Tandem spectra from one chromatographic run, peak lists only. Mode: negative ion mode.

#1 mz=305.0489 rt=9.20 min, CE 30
# m/z | Relative
130.015 | 15
173.027 | 45
174.024 | 100
175.019 | 43
181.009 | 18
201.013 | 16
220.984 | 24
262.039 | 16
287.040 | 47
288.033 | 36

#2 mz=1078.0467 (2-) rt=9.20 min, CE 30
# m/z | Relative
924.982 | 19
989.017 | 81
989.518 | 100
990.017 | 50
995.007 | 23
995.508 | 20
996.015 | 18
1003.998 | 54
1004.508 | 56
1005.020 | 30

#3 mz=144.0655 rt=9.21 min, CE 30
# m/z | Relative
70.098 | 100
76.994 | 22
100.075 | 29
123.133 | 19

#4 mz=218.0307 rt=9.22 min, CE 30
# m/z | Relative
86.008 | 3
87.005 | 6
112.984 | 2
155.107 | 3
172.027 | 2
173.025 | 3
198.982 | 1
200.019 | 2
201.016 | 1
218.031 | 100

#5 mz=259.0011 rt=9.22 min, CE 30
# m/z | Relative
128.023 | 19
129.020 | 100
130.017 | 75
131.012 | 13
154.991 | 46
174.997 | 70
195.004 | 18
216.038 | 36
217.033 | 15
242.035 | 16

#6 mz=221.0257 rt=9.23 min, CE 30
# m/z | Relative
71.078 | 17
89.004 | 19
92.995 | 16
103.919 | 14
154.991 | 20
160.984 | 13
174.024 | 36
175.019 | 100
176.018 | 13
180.992 | 13

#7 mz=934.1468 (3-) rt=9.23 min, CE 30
# m/z | Relative
659.323 | 100
659.823 | 79
677.839 | 52
678.339 | 48
686.865 | 68
879.507 | 55
922.505 | 87
923.509 | 53
1319.651 | 87
1320.658 | 51

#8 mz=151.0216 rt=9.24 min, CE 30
# m/z | Relative
87.004 | 4
104.020 | 13
105.016 | 100
122.951 | 4
130.992 | 15

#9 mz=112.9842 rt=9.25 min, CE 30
# m/z | Relative
68.994 | 100
112.985 | 6

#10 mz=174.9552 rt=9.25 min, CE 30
# m/z | Relative
118.965 | 10
146.961 | 100
154.991 | 7
160.976 | 5
174.955 | 13

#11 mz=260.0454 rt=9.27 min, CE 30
# m/z | Relative
129.020 | 61
130.017 | 100
131.012 | 27
154.991 | 8
216.038 | 8
217.036 | 27
218.031 | 10
242.035 | 10
243.030 | 10
260.046 | 9

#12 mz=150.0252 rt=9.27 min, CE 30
# m/z | Relative
104.020 | 65
105.016 | 100
130.015 | 10
131.012 | 10
134.879 | 5

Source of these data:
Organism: Homo sapiens
MS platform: Agilent 6545 QTOF
Run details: extract: 80% methanol; material: breast cancer cells; genotype: KDM2B knockdown (shKDM2B); strain: MDA-MB-231; chromatography: Reversed phase; Agilent InfityLab Poroshell 120 SB-C18 (100 x 2.1mm, 2.7um)
Title: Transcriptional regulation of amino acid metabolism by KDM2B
